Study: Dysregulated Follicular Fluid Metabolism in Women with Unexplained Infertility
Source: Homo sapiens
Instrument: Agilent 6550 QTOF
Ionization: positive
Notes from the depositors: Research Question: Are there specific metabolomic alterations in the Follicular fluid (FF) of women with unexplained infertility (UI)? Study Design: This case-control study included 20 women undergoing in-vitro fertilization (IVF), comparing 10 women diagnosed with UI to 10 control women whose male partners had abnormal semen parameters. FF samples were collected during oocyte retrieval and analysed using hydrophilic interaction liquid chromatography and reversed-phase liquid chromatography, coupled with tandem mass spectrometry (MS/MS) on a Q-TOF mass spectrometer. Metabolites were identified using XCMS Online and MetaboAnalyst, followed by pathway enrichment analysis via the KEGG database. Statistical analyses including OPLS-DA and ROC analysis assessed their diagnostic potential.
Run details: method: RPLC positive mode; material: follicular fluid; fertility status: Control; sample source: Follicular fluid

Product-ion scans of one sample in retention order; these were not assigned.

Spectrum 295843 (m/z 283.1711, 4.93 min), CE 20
dominant | 117.0522 133.0829
major | 152.1047 225.1307
minor | 135.0762 153.1104 107.0831 132.9679 136.0834 200.0903 119.0476 265.1925 225.1627 164.0322 181.1013 123.0784 222.1060 181.0831 167.0624 115.0342 149.0919 131.0667 120.0490 103.0729 190.0900 128.0618
trace | 131.1180 182.1010 250.1185 167.0888 117.0873 173.0079 207.1361 182.0116 210.1293 196.1387

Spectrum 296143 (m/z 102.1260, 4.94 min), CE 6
dominant | 102.1259
minor | 102.0893
trace | 102.3436

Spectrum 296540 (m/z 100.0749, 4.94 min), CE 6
dominant | 100.0742
minor | 100.0352
trace | 100.0194 100.2698 100.2557

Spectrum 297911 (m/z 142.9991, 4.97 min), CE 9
dominant | 126.0888
minor | 127.0920
trace | 115.0514 116.1038 100.9532 116.0598 101.1037

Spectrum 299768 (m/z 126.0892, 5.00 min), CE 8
dominant | 126.0893
trace | 102.0443

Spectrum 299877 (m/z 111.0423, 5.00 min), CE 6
dominant | 111.0420
minor | 111.0784
trace | 110.0923 110.0586

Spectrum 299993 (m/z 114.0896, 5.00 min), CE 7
dominant | 114.0892
trace | 113.0601 113.9618

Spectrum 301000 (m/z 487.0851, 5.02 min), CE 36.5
dominant | 304.0844 320.0795
major | 305.0894
minor | 185.0500 316.0823 306.0993 321.0840 317.0900
trace | 292.0861 138.0531 366.0717 288.0888 302.0671 334.0959 335.1007 102.0880 291.0793 180.1046 122.0597 289.0925 237.0904 279.0322 275.0833 185.1738 288.8557 336.0256 123.0640

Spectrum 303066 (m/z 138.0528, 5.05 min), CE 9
dominant | 138.0522
minor | 136.0370
trace | 110.0579 109.0500 108.0410 111.0597 120.9689 100.0489 107.0486

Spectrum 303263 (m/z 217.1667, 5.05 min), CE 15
dominant | 217.1664 138.0525
minor | 160.1101 134.0943 139.0556
trace | 153.0752 107.0716 145.0862 146.0932 114.9836 190.0627 122.0574

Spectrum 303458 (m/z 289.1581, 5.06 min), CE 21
dominant | 289.1581
trace | 137.0556 105.0676 244.0545 149.0888 135.0769 149.0564 123.1142 109.0989 225.1257 161.0936 124.1168 211.1929 223.0719 151.0729 204.0722 164.0766 243.0639 116.0683 167.1363 101.0196 133.0601 165.9877 163.1107 177.0888 277.9976 125.0919 233.1118 181.0825 121.1044 132.0852 139.0757 170.0841 230.0806

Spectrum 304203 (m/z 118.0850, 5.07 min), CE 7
dominant | 118.0846
minor | 118.0623
trace | 117.0674

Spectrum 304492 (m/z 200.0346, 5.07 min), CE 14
dominant | 200.0342
major | 138.0523
minor | 167.0000 139.0066 159.0889 110.0574
trace | 182.0252 152.0673 102.0901 142.9998 156.0077 123.1144 114.9827 168.0607 111.0626 185.0127 183.0232 183.1104 108.0433 109.0503 168.0079 105.0681 125.0940 170.0238 122.0573 113.1054 172.1066 132.0779 141.1258 113.0221 172.0378 126.0048 116.9931 156.0631 150.0505 140.9974

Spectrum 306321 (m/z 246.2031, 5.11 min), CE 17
dominant | 146.1152 246.2026
major | 106.0847
trace | 123.1144 102.0897 157.0983 130.0616 104.0698 147.1213 188.0686 132.0990 187.0908 124.1166

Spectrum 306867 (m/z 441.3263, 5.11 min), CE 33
dominant | 102.0896
minor | 123.1143
trace | 140.1406 103.0938 124.1179 128.1049

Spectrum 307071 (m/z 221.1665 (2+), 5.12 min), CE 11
dominant | 102.0898 123.1147
major | 221.1665 258.1656
minor | 302.1904 149.0213 259.1672
trace | 380.2704 223.1338 107.0838 124.1175 246.1305 120.0534 141.0669 303.1881 163.0711 137.0585 177.0559 128.1050 123.0532 128.0503 161.1286 149.1286

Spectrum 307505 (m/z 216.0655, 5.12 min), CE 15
dominant | 138.0525
minor | 153.0758 160.1096 107.0716
trace | 139.0557 134.0945 146.0930

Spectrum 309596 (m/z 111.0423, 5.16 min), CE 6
dominant | 111.0418
trace | 110.0579 111.0778

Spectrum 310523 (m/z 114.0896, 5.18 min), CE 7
dominant | 114.0892
trace | 113.0564 113.1046 114.0560

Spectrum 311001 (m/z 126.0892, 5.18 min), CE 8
dominant | 126.0889
trace | 109.0598 108.0386 109.0984

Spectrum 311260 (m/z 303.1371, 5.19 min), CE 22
dominant | 303.1361
minor | 102.0898
trace | 123.1141 203.1425 207.0946 226.1469 121.0819 247.1299 202.1385 184.1280 113.0602 165.0826 112.0851 109.0618 170.1546 289.0589 158.1062 237.0851 274.0763 103.0896 177.0653 184.1698 197.0947 252.0721 245.1260 124.1165 134.0659 119.0781 273.1229 275.0845 202.1020 144.9917 229.1582 141.0665 127.0706 244.1411

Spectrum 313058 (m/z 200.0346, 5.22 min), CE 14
dominant | 200.0345
minor | 167.0000 138.0527 139.0065 182.0229 168.0622
trace | 110.0575 110.0014 156.0079 122.0567 168.0067 152.0657 102.0869 125.0412 169.0130 111.0124 109.0499 142.0233 151.0058 170.0234 182.1528 185.0217 148.0376 127.0509 108.0426 142.1191 112.0005 136.0375 107.0326 154.0269 111.9833 124.0352 108.1126 153.0713 136.0726 150.0519

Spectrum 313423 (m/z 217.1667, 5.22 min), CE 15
dominant | 138.0520
major | 217.1666
minor | 160.1088
trace | 139.0555 107.0718 153.0759 152.0686 136.0366 134.0933 121.0486

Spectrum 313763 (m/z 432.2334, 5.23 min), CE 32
dominant | 105.0680
minor | 121.0632 106.0704
trace | 111.0428 147.0609 207.0950 164.9263 122.0608 100.1116

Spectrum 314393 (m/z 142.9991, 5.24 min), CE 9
dominant | 126.0907 128.0582
major | 118.0639 141.0670
minor | 101.0232 127.0216

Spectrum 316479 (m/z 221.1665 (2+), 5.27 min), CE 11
dominant | 102.0902
major | 221.1663 123.1146 258.1651
minor | 302.1909 149.0186
trace | 119.0343 103.0922 380.2693 128.1047 205.0908 259.1699 155.0814 303.1937 381.2757 202.1189 105.0252 223.1270 205.1170 117.0108 203.0643 121.1006

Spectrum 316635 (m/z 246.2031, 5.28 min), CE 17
dominant | 246.2021
major | 146.1143 106.0842
minor | 159.0862 102.0876 146.0579
trace | 123.1129 188.0664 121.0969 132.0773 103.0735 149.1264 143.0683 187.0929 163.0876 130.9908 100.9289 146.0859 109.0711 132.0982 107.0867 144.0979 227.2159 229.1045 170.0550 129.0332 201.0981 147.1195 130.0598 149.9378 118.0766 161.0933 113.0124

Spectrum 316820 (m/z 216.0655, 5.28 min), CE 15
dominant | 138.0525
minor | 153.0757 160.1093 107.0718
trace | 139.0575 152.0684 114.9827 116.1031 146.0918 134.0929

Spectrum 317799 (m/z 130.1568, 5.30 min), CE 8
dominant | 130.1561
trace | 105.0675 115.0521 104.0559 112.9640

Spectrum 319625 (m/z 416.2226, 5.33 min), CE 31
dominant | 216.1195
major | 123.1141 159.0620 202.1038
minor | 115.0371 102.0897 217.1224 145.0464 160.0660
trace | 203.1063 124.1196 101.0198 103.0919 162.0718 182.1104 126.0485 369.1993 242.1314

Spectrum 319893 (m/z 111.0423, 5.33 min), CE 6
dominant | 111.0420
trace | 110.0574 111.0772 111.1366

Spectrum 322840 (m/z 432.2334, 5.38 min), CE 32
dominant | 105.0684
major | 121.0627
trace | 106.0709 119.0821 103.0494 102.0890 129.0513

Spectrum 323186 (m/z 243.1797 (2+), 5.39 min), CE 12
dominant | 102.0900
major | 123.1144 302.1915
minor | 243.1797
trace | 103.0923 303.1941 124.1171 424.2997

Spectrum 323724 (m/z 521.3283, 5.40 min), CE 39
dominant | 102.0899
minor | 485.3530 302.1908
trace | 123.1148 128.1045 184.1664 103.0925

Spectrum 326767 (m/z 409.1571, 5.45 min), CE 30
dominant | 409.1552
major | 177.0849 407.2261 407.1806
minor | 365.1749 123.1135 308.1418 275.0500 221.1205 145.0150 289.0969 265.1371 115.0724 184.1604 350.1782 132.9723
trace | 143.0839 191.0685 124.0812 349.1746 390.2072 391.2015 277.1389

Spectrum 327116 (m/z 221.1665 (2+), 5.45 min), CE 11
dominant | 102.0895
major | 123.1144 258.1674 221.1656 301.2086 163.0291
minor | 171.1217 105.0679 223.1296 202.1037 135.1135 140.1402 163.0529 125.0141 119.0817 161.0932 151.1044 161.0714 145.0486 380.2753 161.1288 128.1023 105.0316
trace | 149.0184 381.2753 152.0218 302.1911 135.0192 229.0517 223.0980 153.0690 177.1209 223.1742 177.0511 161.0315 154.0207

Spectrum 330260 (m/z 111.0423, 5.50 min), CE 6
dominant | 111.0423
trace | 108.0403 109.0525

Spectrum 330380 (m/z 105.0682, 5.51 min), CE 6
dominant | 105.0681
trace | 103.0538

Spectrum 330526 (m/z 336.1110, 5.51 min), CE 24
dominant | 336.1104
minor | 303.0765 321.0867
trace | 292.0844 274.0748 198.0559 306.0626 320.0789 138.0519 269.1116 185.0503 137.0444 278.0690 302.0675 291.0745 304.0829 305.0921 124.0354 107.0821 109.0504 136.0493 123.1139 275.0830 230.0438 125.1140 124.1083 184.0411 237.0417 263.0769 220.2162 135.0516 120.0566 262.0730 122.0604 268.1055 300.0726

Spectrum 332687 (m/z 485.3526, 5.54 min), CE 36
dominant | 102.0898
minor | 123.1144
trace | 103.0925 302.1912 128.1048 184.1658
